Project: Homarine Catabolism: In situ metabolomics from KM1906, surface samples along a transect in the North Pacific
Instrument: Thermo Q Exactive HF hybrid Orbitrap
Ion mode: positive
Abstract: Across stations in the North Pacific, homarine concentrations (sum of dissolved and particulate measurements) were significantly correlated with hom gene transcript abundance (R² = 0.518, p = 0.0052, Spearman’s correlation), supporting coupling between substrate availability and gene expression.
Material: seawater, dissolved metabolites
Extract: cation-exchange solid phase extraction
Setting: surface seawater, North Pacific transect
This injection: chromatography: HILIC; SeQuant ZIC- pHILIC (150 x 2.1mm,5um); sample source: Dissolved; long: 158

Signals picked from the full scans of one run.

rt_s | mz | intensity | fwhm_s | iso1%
1221 | 86.097 | 2.1e4 | 18 | -
1221 | 127.087 | 2.0e4 | 26 | -
1221 | 135.067 | 2.0e4 | 15 | -
1221 | 182.027 | 1.9e4 | 23 | -
1221 | 210.930 | 1.6e4 | 70 | -
1221 | 150.128 | 1.6e4 | 5 | -
1222 | 116.107 | 7.7e4 | 426 | -
1222 | 214.905 | 2.5e4 | 20 | -
1222 | 70.041 | 2.5e4 | 16 | -
1222 | 103.087 | 2.1e4 | 15 | -
1222 | 84.045 | 1.9e4 | 22 | -
1222 | 336.326 | 1.8e4 | 31 | -
1222 | 99.067 | 1.8e4 | 36 | -
1223 | 123.117 | 4.9e4 | 141 | -
1223 | 152.128 | 4.4e4 | 171 | -
1223 | 230.065 | 3.9e4 | 105 | -
1223 | 84.081 | 1.7e4 | 7 | -
1223 | 453.881 | 1.7e4 | 19 | -
1223 | 412.889 | 1.5e4 | 34 | -
1224 | 74.061 | 7.6e4 | 330 | -
1224 | 151.112 | 4.6e4 | 218 | -
1224 | 105.043 | 3.0e4 | 24 | -
1224 | 97.051 | 2.6e4 | 19 | -
1224 | 340.882 | 2.2e4 | 16 | -
1224 | 302.882 | 1.8e4 | 21 | -
1224 | 216.160 | 1.8e4 | 43 | -
1224 | 424.264 | 1.7e4 | 39 | -
1224 | 317.943 | 1.6e4 | 9 | -
1224 | 125.091 | 1.5e4 | 22 | -
1225 | 96.053 | 4.8e4 | 55 | -
1225 | 199.054 | 3.2e4 | 78 | -
1225 | 141.091 | 3.0e4 | 131 | -
1225 | 139.988 | 2.8e4 | 87 | -
1225 | 404.859 | 2.0e4 | 54 | -
1225 | 195.088 | 1.9e4 | 26 | -
1225 | 156.077 | 1.6e4 | 24 | -
1226 | 230.085 | 4.0e4 | 175 | -
1226 | 338.870 | 2.3e4 | 35 | -
1226 | 125.108 | 2.1e4 | 6 | -
1226 | 124.040 | 1.9e4 | 38 | -
1226 | 109.076 | 1.8e4 | 44 | -
1226 | 151.097 | 1.7e4 | 30 | -
1226 | 81.071 | 1.6e4 | 21 | -
1227 | 153.077 | 2.0e4 | 34 | -
1227 | 227.282 | 1.8e4 | 9 | -
1227 | 275.143 | 1.6e4 | 11 | -
1227 | 121.102 | 1.6e4 | 22 | -
1228 | 69.045 | 3.4e4 | 22 | -
1228 | 213.279 | 2.5e4 | 21 | -
1228 | 174.113 | 2.3e4 | 31 | -
1228 | 148.112 | 2.2e4 | 35 | -
1228 | 108.045 | 2.2e4 | 19 | -
1228 | 112.087 | 2.1e4 | 44 | -
1228 | 215.164 | 2.0e4 | 31 | -
1228 | 61.049 | 1.9e4 | 151 | -
1228 | 97.040 | 6.1e4 | 23 | -
1228 | 73.077 | 2.0e4 | 54 | -
1228 | 191.128 | 1.8e4 | 31 | -
1228 | 125.006 | 1.6e4 | 22 | -
1228 | 138.092 | 1.6e4 | 5 | -
1228 | 140.107 | 1.6e4 | 11 | -
1228 | 126.092 | 1.5e4 | 7 | -
1229 | 279.159 | 7.3e4 | 609 | -
1229 | 91.055 | 6.7e4 | 329 | -
1229 | 186.953 | 3.6e4 | 88 | -
1229 | 287.179 | 3.0e4 | 6 | -
1229 | 109.065 | 2.3e4 | 62 | -
1230 | 93.022 | 5.8e4 | 339 | -
1230 | 139.076 | 2.3e4 | 50 | -
1230 | 218.985 | 2.2e4 | 122 | -
1230 | 135.117 | 1.7e4 | 6 | -
1230 | 390.965 | 1.6e4 | 12 | -
1230 | 475.894 | 1.6e4 | 11 | -
1230 | 159.149 | 1.5e4 | 6 | -
1231 | 234.116 | 1.9e4 | 45 | -
1231 | 185.154 | 1.7e4 | 30 | -
1231 | 180.982 | 1.5e4 | 22 | -
1232 | 159.030 | 7.0e4 | 234 | -
1232 | 181.123 | 4.4e4 | 133 | -
1232 | 166.050 | 1.8e4 | 10 | -
1232 | 104.108 | 1.5e4 | 6 | -
1234 | 228.105 | 2.6e4 | 79 | -
1234 | 210.930 | 1.8e4 | 39 | -
1234 | 230.175 | 1.7e4 | 85 | -
1235 | 107.071 | 3.7e4 | 247 | -
1235 | 227.287 | 2.0e4 | 37 | -
1235 | 242.914 | 1.7e4 | 17 | -
1235 | 353.906 | 1.6e4 | 5 | -
1236 | 334.090 | 2.5e4 | 45 | -
1236 | 480.860 | 1.9e4 | 7 | -
1236 | 117.066 | 1.8e4 | 19 | -
1236 | 335.979 | 1.7e4 | 31 | -
1237 | 115.076 | 2.5e4 | 65 | -
1237 | 164.971 | 2.2e4 | 59 | -
1237 | 179.064 | 1.8e4 | 40 | -
1237 | 256.984 | 1.5e4 | 25 | -
1238 | 479.863 | 2.4e4 | 50 | -
1238 | 375.888 | 1.7e4 | 10 | -
1238 | 416.374 | 1.6e4 | 18 | -
1238 | 100.025 | 1.6e4 | 16 | -
1239 | 233.122 | 2.5e4 | 21 | -
1239 | 232.115 | 1.9e4 | 9 | -
1239 | 301.885 | 1.8e4 | 15 | -
1239 | 159.149 | 1.6e4 | 31 | -
1239 | 108.056 | 1.5e4 | 31 | -
1240 | 125.108 | 2.0e4 | 6 | -
1240 | 440.907 | 1.8e4 | 33 | -
1240 | 104.108 | 1.6e4 | 7 | -
1240 | 129.066 | 1.4e4 | 29 | -
1241 | 340.866 | 1.8e4 | 21 | -
1242 | 274.937 | 2.0e4 | 13 | -
1242 | 167.154 | 1.6e4 | 43 | -
1242 | 146.926 | 1.5e4 | 48 | -
1243 | 156.991 | 2.3e4 | 20 | -
1243 | 123.081 | 2.0e4 | 91 | -
1243 | 303.903 | 1.9e4 | 24 | -
1243 | 221.017 | 1.6e4 | 16 | -
1243 | 182.027 | 1.5e4 | 11 | -
1244 | 188.128 | 1.7e4 | 87 | -
1245 | 236.113 | 6.5e4 | 161 | -
1245 | 274.274 | 2.0e4 | 20 | -
1245 | 128.093 | 1.9e4 | 13 | -
1245 | 258.916 | 1.9e4 | 12 | -
1245 | 208.155 | 1.5e4 | 15 | -
1246 | 390.964 | 2.0e4 | 35 | -
1246 | 358.919 | 1.9e4 | 60 | -
1246 | 195.088 | 1.8e4 | 25 | -
1246 | 198.944 | 1.7e4 | 71 | -
1246 | 475.894 | 1.6e4 | 6 | -
1246 | 316.954 | 1.6e4 | 11 | -
1246 | 412.888 | 1.5e4 | 9 | -
1246 | 81.071 | 1.5e4 | 9 | -
1246 | 374.856 | 1.5e4 | 20 | -
1247 | 100.025 | 1.7e4 | 25 | -
1248 | 208.935 | 3.9e4 | 66 | -
1248 | 353.906 | 1.7e4 | 6 | -
1249 | 462.147 | 2.2e4 | 70 | -
1249 | 233.122 | 1.8e4 | 8 | -
1250 | 362.929 | 1.9e4 | 24 | -
1250 | 242.914 | 1.5e4 | 9 | -
1251 | 119.062 | 1.5e4 | 22 | -
1252 | 209.154 | 2.2e4 | 16 | -
1252 | 370.983 | 1.9e4 | 134 | -
1252 | 158.118 | 1.5e4 | 12 | -
1252 | 170.154 | 1.5e4 | 20 | -
1252 | 456.883 | 1.5e4 | 31 | -
1253 | 115.051 | 2.1e4 | 105 | -
1253 | 453.881 | 1.6e4 | 12 | -
1254 | 552.872 | 1.6e4 | 20 | -
1254 | 353.906 | 1.5e4 | 8 | -
1254 | 137.096 | 1.5e4 | 10 | -
1255 | 214.905 | 2.1e4 | 39 | -
1255 | 213.279 | 2.1e4 | 30 | -
1255 | 412.889 | 1.6e4 | 11 | -
1255 | 233.968 | 1.6e4 | 20 | -
1255 | 217.097 | 1.6e4 | 6 | -
1256 | 77.039 | 6.7e4 | 102 | -
1256 | 318.939 | 5.0e4 | 6 | -
1256 | 169.122 | 4.6e4 | 254 | -
1256 | 127.076 | 3.2e4 | 40 | -
1256 | 143.107 | 3.0e4 | 32 | -
1257 | 171.102 | 2.1e4 | 44 | -
1257 | 75.094 | 1.9e4 | 18 | -
1257 | 240.142 | 1.6e4 | 41 | -
1257 | 279.915 | 1.6e4 | 12 | -
1257 | 274.944 | 1.5e4 | 11 | -
1259 | 124.042 | 2.0e4 | 18 | -
1259 | 72.045 | 1.9e4 | 68 | -
1259 | 276.921 | 1.8e4 | 8 | -
1260 | 479.863 | 2.1e4 | 64 | -
1260 | 416.374 | 1.6e4 | 13 | -
1260 | 170.118 | 1.5e4 | 21 | -
1261 | 173.081 | 1.5e4 | 21 | -
1265 | 335.979 | 1.7e4 | 48 | -
1265 | 230.140 | 1.6e4 | 13 | -
1266 | 104.107 | 1.9e4 | 9 | -
1269 | 167.154 | 1.5e4 | 42 | -
1270 | 181.939 | 2.9e4 | 22 | -
1270 | 276.921 | 1.6e4 | 8 | -
1270 | 414.837 | 1.5e4 | 11 | -
1271 | 101.080 | 2.4e4 | 17 | -
1272 | 95.086 | 4.3e4 | 343 | -
1272 | 336.860 | 2.4e4 | 20 | -
1272 | 280.163 | 1.7e4 | 67 | -
1273 | 60.058 | 1.5e4 | 14 | -
1275 | 143.011 | 1.8e4 | 78 | -
1275 | 75.094 | 1.6e4 | 9 | -
1276 | 211.062 | 1.7e4 | 20 | -
1276 | 222.966 | 1.7e4 | 20 | -
1277 | 259.917 | 1.7e4 | 31 | -
1277 | 197.154 | 1.6e4 | 22 | -
1278 | 412.889 | 2.0e4 | 16 | -
1278 | 232.114 | 1.9e4 | 13 | -
1278 | 358.842 | 1.8e4 | 10 | -
1280 | 136.022 | 8.3e4 | 177 | -
1280 | 183.102 | 2.1e4 | 178 | -
1280 | 202.144 | 2.0e4 | 195 | -
1280 | 374.857 | 1.9e4 | 21 | -
1280 | 380.859 | 1.8e4 | 35 | -
1280 | 309.041 | 1.7e4 | 9 | -
1280 | 103.087 | 1.6e4 | 18 | -
1280 | 156.077 | 1.5e4 | 11 | -
1280 | 496.872 | 1.8e4 | 22 | -
1280 | 261.121 | 1.4e4 | 7 | -
1281 | 128.082 | 1.9e4 | 127 | -
1282 | 355.369 | 1.6e4 | 13 | -
1283 | 103.051 | 1.6e4 | 9 | -
1284 | 399.028 | 1.8e4 | 37 | -
1285 | 229.073 | 8.0e4 | 369 | -
1285 | 183.138 | 2.0e4 | 11 | -
1285 | 151.097 | 1.5e4 | 21 | -
1286 | 179.064 | 1.6e4 | 11 | -
1286 | 274.274 | 1.6e4 | 27 | -
1286 | 75.094 | 1.5e4 | 8 | -
1286 | 447.347 | 1.5e4 | 15 | -
1287 | 289.249 | 1.7e4 | 12 | -
1287 | 140.107 | 1.7e4 | 23 | -
1287 | 150.092 | 1.7e4 | 29 | -
1287 | 171.960 | 1.6e4 | 25 | -
1288 | 166.065 | 2.1e4 | 35 | -
1288 | 302.882 | 1.9e4 | 15 | -
1288 | 156.991 | 1.8e4 | 16 | -
1288 | 227.288 | 1.6e4 | 21 | -
1289 | 230.140 | 1.6e4 | 17 | -
1290 | 149.060 | 5.3e4 | 332 | -
1291 | 179.011 | 1.8e4 | 39 | -
1293 | 103.087 | 1.6e4 | 9 | -
1293 | 221.017 | 1.4e4 | 17 | -
1294 | 136.950 | 7.3e4 | 180 | -
1294 | 153.091 | 3.3e4 | 117 | -
1294 | 117.066 | 2.0e4 | 28 | -
1294 | 238.898 | 1.8e4 | 6 | -
1295 | 153.128 | 1.8e4 | 52 | -
1295 | 256.984 | 1.7e4 | 30 | -
1297 | 107.086 | 5.6e4 | 321 | -
1297 | 139.112 | 2.4e4 | 22 | -
1297 | 213.160 | 2.4e4 | 20 | -
1297 | 255.116 | 1.5e4 | 9 | -
1297 | 182.024 | 1.5e4 | 14 | -
1298 | 492.324 | 1.8e4 | 50 | -
1298 | 456.883 | 1.7e4 | 13 | -
1298 | 313.984 | 1.7e4 | 7 | -
1299 | 186.149 | 3.2e4 | 22 | -
1299 | 124.042 | 1.8e4 | 22 | -
1299 | 208.191 | 1.5e4 | 8 | -
1300 | 74.061 | 8.1e4 | 72 | -
1300 | 100.051 | 2.1e4 | 148 | -
1300 | 129.091 | 1.9e4 | 36 | -
1300 | 138.092 | 1.8e4 | 9 | -
1300 | 166.144 | 1.5e4 | 46 | -
1300 | 60.058 | 1.5e4 | 6 | -
1300 | 99.075 | 1.5e4 | 6 | -
1301 | 69.045 | 2.2e4 | 16 | -
1301 | 166.050 | 1.8e4 | 35 | -
1302 | 151.097 | 2.3e4 | 9 | -
1302 | 178.123 | 1.8e4 | 50 | -
1303 | 213.279 | 2.2e4 | 6 | -
1303 | 104.108 | 1.7e4 | 34 | -
1303 | 141.139 | 1.5e4 | 10 | -
1304 | 136.076 | 2.3e4 | 33 | -
1304 | 316.955 | 2.0e4 | 11 | -
1304 | 399.028 | 2.0e4 | 14 | -
1304 | 227.286 | 1.7e4 | 5 | -
1304 | 340.866 | 1.5e4 | 10 | -
1305 | 265.177 | 1.8e4 | 50 | -
1305 | 233.123 | 1.7e4 | 25 | -
1305 | 287.179 | 1.6e4 | 15 | -
1306 | 155.107 | 3.9e4 | 52 | -
1306 | 191.128 | 2.4e4 | 31 | -
1306 | 198.944 | 1.8e4 | 14 | -
1306 | 340.268 | 1.5e4 | 14 | -
1308 | 126.066 | 2.7e4 | 76 | -
1308 | 128.093 | 1.7e4 | 7 | -
1309 | 109.065 | 1.8e4 | 26 | -
1309 | 67.042 | 1.5e4 | 7 | -
1310 | 127.112 | 2.2e4 | 51 | -
1310 | 198.950 | 1.6e4 | 8 | -
1311 | 97.065 | 2.6e4 | 114 | -
1311 | 102.067 | 2.2e4 | 27 | -
1311 | 73.077 | 1.8e4 | 33 | -
1311 | 301.885 | 1.5e4 | 14 | -
1312 | 77.039 | 5.2e4 | 20 | -
1313 | 304.248 | 3.6e4 | 53 | -
1313 | 227.287 | 2.0e4 | 8 | -
1313 | 169.086 | 1.8e4 | 90 | -
1313 | 128.082 | 1.5e4 | 6 | -
1313 | 380.859 | 1.5e4 | 5 | -
1314 | 140.107 | 1.7e4 | 16 | -
1317 | 177.055 | 6.8e4 | 506 | -
1317 | 111.067 | 6.2e4 | 54 | -
1317 | 167.107 | 4.1e4 | 17 | -
